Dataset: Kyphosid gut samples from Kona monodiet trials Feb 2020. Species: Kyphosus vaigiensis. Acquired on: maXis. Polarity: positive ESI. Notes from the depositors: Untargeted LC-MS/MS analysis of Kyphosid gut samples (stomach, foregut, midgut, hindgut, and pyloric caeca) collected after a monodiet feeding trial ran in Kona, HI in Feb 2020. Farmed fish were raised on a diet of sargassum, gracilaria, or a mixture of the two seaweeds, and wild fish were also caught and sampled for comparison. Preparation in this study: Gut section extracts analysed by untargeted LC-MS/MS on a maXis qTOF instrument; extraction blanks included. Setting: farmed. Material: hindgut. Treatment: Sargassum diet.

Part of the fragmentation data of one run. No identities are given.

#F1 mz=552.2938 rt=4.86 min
86.0872	5
104.0990	29
124.9924	4
184.0695	100
185.0735	6
534.2845	9
535.2846	5
552.2922	32

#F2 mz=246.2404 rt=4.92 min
88.0666	7
102.0824	4
106.0779	9
184.1985	3
202.2138	5
228.2276	12
246.2406	100

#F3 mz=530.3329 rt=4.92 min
137.0532	6
144.0953	8
236.1447	5
277.1795	4
512.3210	24
513.3243	12
530.3326	100

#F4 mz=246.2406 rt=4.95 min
88.0665	17
102.0844	5
106.0776	9
202.2109	8
228.2294	25
246.2404	100

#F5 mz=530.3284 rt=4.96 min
120.0740	6
121.0933	6
137.0534	5
138.0150	7
156.0271	59
158.0229	7
161.1264	5
163.1087	6
163.1410	5
175.1418	11
201.1599	9
215.1817	5
238.0705	6
318.1373	6
321.2595	8
339.2645	11
340.2635	6
494.2950	33
495.2953	6
512.3212	29
513.3209	6
530.3326	100

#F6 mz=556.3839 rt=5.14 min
104.1001	9
110.0615	4
184.0691	43
236.1520	7
275.2341	5
303.2281	4
359.0878	4
538.3740	100
539.3760	45
540.3823	9
556.3838	43

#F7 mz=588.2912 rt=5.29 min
86.0870	4
104.0985	19
184.0681	5
255.0597	4
349.1949	6
405.2243	53
406.2300	8
529.2159	100
530.2205	34
531.2252	7
588.2936	11

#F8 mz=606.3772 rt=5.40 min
104.0985	27
184.0694	100
185.0735	5
588.3686	19
589.3732	12
606.3691	11

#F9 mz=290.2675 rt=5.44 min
88.0665	11
118.0785	7
242.2459	100
243.2471	11
290.2674	35

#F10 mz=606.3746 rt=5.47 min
104.0985	29
124.9911	5
184.0692	100
185.0726	7
331.2585	3
570.3508	4
588.3631	44
589.3669	16
606.3741	14

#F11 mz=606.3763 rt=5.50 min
86.0878	5
104.0984	31
124.9910	4
184.0697	100
185.0713	9
258.1114	5
503.3409	3
570.3602	4
588.3658	36
589.3682	15
606.3794	13

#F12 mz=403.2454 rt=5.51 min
385.2354	16
403.2438	100

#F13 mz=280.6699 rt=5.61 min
86.0873	16
98.9749	22
104.0976	13
105.0605	6
105.0999	5
109.0572	11
122.0656	9
123.0719	13
124.9927	38
145.0956	7
149.0910	13
151.1061	100
152.1114	15
166.0608	7
177.1243	10
184.0691	51
233.1845	9

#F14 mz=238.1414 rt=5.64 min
108.0728	3
109.0590	6
119.0794	4
136.1049	21
137.0898	6
148.0704	12
178.1185	100
179.1229	11
238.1409	9

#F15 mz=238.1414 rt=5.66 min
109.0571	9
119.0797	5
136.1054	30
137.0877	5
148.0708	12
149.0711	3
150.1246	5
178.1182	100
179.1223	10
238.1407	12

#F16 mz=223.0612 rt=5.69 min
190.9981	59
191.9969	16
195.1114	6
196.9700	9
207.0288	92
208.0280	23
209.0087	100
210.0121	16

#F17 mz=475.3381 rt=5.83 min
198.9707	22
417.2000	4
473.1868	8
473.3241	18
475.3391	100

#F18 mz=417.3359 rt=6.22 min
81.0584	5
91.0461	3
105.0621	4
107.0780	15
109.0943	3
117.0620	5
119.0785	100
120.0809	14
133.0933	4
135.0730	14
135.1126	5
147.1108	5
157.0965	3
173.1271	4
175.1441	5
187.1429	6
199.1415	4
201.1584	4
203.1331	3
213.1592	6
241.1957	7
256.2146	3
381.3141	10
399.3260	10
400.3251	4
415.2454	5

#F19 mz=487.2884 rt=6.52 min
86.0872	2
104.0988	7
146.9782	2
155.0056	1
184.0661	1
299.2591	6
300.2590	1
431.2527	19
432.2570	4
487.2869	100

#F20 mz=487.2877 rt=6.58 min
104.0996	6
146.9747	3
155.0034	3
299.2590	3
431.2533	29
432.2627	4
487.2896	100

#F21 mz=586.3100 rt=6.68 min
86.0882	7
104.0993	37
105.1017	3
146.9761	14
184.0697	4
313.2738	9
314.2747	4
437.2033	6
459.2488	100
460.2513	23
461.2581	4
518.3221	42
519.3221	16
520.3254	3
531.2549	5

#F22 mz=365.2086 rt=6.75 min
81.0599	8
85.0916	4
95.0764	14
96.0799	4
98.9757	46
109.0927	9
112.9922	4
123.1096	3
124.9917	3
155.0050	100
184.0714	3
363.1882	6

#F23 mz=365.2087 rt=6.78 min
81.0613	4
95.0770	14
98.9754	63
109.0932	6
155.0052	100
156.0057	4
211.2003	6

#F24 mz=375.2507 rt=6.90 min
119.9944	7
375.2493	100

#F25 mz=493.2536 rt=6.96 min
86.0875	5
104.0988	20
124.9930	6
176.9882	8
184.0694	100
194.9987	21
299.2569	13
300.2608	4
313.2729	9
401.2093	3
478.3306	3
493.2516	13

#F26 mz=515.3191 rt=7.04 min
86.0862	1
98.9758	3
104.0984	5
146.9761	5
155.0043	6
173.0172	6
184.0689	4
198.9713	13
216.9788	2
313.2750	4
327.2885	19
328.2911	11
340.2829	2
389.2088	2
423.1873	19
424.1932	5
459.2456	10
515.3200	100

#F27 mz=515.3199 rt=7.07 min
81.0603	3
88.0293	6
95.0768	5
98.9757	14
104.0985	12
106.0412	5
119.0775	4
121.0943	3
135.1104	3
146.9765	11
155.0049	27
173.0169	6
198.9703	15
287.2346	4
313.2709	6
327.2885	84
328.2931	28
329.2955	4
340.2904	14
423.1907	25
424.1942	9
459.2484	30
460.2481	3
515.3190	100

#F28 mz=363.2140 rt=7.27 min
361.2457	10
363.2134	100

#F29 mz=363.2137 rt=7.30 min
90.9689	5
122.9716	5
158.9555	4
361.2439	11
363.2135	100

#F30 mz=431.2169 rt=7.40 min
95.0769	5
98.9748	7
109.0917	6
120.9589	7
123.1094	6
158.9578	13
169.0187	6
176.9865	7
194.9985	23
237.2236	11
257.2450	10
311.2569	76
312.2630	15
313.2724	100
314.2775	15
337.2715	8
351.2534	5
353.2626	4
429.2788	4
429.3183	24
431.2156	37

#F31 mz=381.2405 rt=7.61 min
85.0919	6
97.0926	5
98.9756	6
112.9927	100
133.0947	7
155.0056	11
169.0218	46

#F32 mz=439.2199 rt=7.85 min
95.0759	3
98.9769	9
124.9305	54
141.9362	3
142.9432	10
155.0043	15
182.9758	5
265.2465	3
339.2884	16
340.2887	4
421.2089	100
422.2126	19
423.2181	9
437.1925	6
439.2194	34

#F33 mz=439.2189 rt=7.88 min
83.0755	5
98.9758	15
109.0933	4
111.1098	5
121.0947	5
124.9305	61
135.1115	6
141.9352	6
142.9420	12
149.1265	4
155.0057	33
173.0159	4
182.9739	6
265.2502	7
339.2880	26
340.2909	10
421.2092	100
422.2131	22
423.2276	7
437.1914	7
439.2185	44

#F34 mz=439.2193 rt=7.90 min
81.0609	4
83.0748	7
93.0617	7
95.0774	9
97.0933	6
98.9757	40
109.0926	10
121.0944	6
124.9308	58
135.1103	9
139.1087	4
141.9343	8
142.9437	17
155.0052	67
163.1449	4
173.0158	6
182.9747	11
247.2397	6
265.2507	8
339.2914	49
340.2899	11
372.1603	4
421.2080	100
422.2122	29
423.2229	9
437.1993	16
439.2201	39

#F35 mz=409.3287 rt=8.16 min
97.0954	6
98.9764	43
112.9916	14
155.0049	100
169.0214	20
184.0667	10
293.1387	7
313.2715	21
349.2059	9
407.2027	5
409.3283	78

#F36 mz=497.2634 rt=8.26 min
98.9749	8
104.1006	7
112.9915	7
134.9758	16
155.0058	38
184.0694	45
209.0150	5
255.2289	6
314.2747	5
363.2875	27
364.2936	6
375.2247	7
403.2821	12
461.2044	9
479.2512	6
495.5621	5
497.2637	100

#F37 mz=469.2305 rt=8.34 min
124.9308	10
155.0072	6
156.9592	44
212.9860	3
295.1536	3
301.2106	3
437.2048	73
438.2098	21
469.2299	100

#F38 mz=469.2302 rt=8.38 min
124.9305	12
156.9581	52
174.9691	3
212.9872	14
301.2101	4
437.2022	85
438.2047	21
439.2144	4
469.2299	100

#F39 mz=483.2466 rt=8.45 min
124.9310	29
142.9424	12
198.9715	5
465.2356	100
466.2386	25
467.2414	6
483.2463	42

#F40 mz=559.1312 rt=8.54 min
123.1095	13
181.0795	6
184.8864	6
194.9981	8
198.9709	5
225.0525	5
299.0592	5
420.3846	11
473.2368	5
486.4330	15
488.4557	5
557.2853	6
559.1302	100

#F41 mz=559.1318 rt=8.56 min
123.1096	19
181.0783	4
258.9050	5
486.4324	14
487.4356	6
488.4361	5
499.2147	5
519.2422	4
559.1307	100

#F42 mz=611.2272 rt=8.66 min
115.0782	8
145.0432	5
200.9523	5
366.3026	4
469.2296	9
505.2232	8
506.2317	4
507.2114	6
533.1931	16
534.1976	9
535.2106	21
536.2188	9
537.2233	10
539.2413	7
540.2467	4
550.2568	5
567.2388	6
609.2113	100
609.3399	23
611.2235	77

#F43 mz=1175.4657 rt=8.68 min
587.2288	100
588.2323	36
589.2438	82
590.2484	31
591.2526	8

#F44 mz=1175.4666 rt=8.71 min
587.2288	71
588.2324	28
589.2443	100
590.2469	35
591.2539	9

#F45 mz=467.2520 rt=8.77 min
98.9768	11
123.1112	4
124.9308	45
141.9332	4
142.9428	10
155.0046	37
156.9594	15
182.9742	4
184.8842	6
293.2839	10
367.3198	38
437.2097	7
449.2397	100
450.2431	28
451.2485	5
465.2356	5
467.2520	45

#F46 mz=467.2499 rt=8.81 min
95.0764	5
98.9764	7
124.9312	40
135.1113	4
141.9329	6
142.9420	9
155.0059	19
156.9584	8
182.9755	6
184.8822	6
293.2805	5
367.3208	18
437.2022	12
449.2411	100
450.2430	29
451.2434	7
465.2289	5
467.2483	40

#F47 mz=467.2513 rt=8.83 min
98.9770	5
124.9311	51
141.9344	5
142.9427	10
155.0048	22
156.9596	5
293.2843	6
367.3226	19
368.3233	6
437.2058	9
449.2391	100
450.2444	29
451.2542	7
465.2273	21
467.2496	45

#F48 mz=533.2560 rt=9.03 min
458.2450	5
459.2539	4
460.2643	5
461.2714	3
503.2440	2
531.2394	58
533.2549	100

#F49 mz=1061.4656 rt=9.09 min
529.2234	12
530.2274	5
531.2393	100
532.2427	36
533.2502	17
534.2562	4

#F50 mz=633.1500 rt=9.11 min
184.8854	4
226.9501	3
357.0659	3
462.2712	4
467.2508	4
505.2320	3
631.4786	4
633.1507	100

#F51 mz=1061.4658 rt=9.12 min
529.2233	53
530.2266	24
531.2385	100
532.2427	36
533.2527	23
534.2560	7
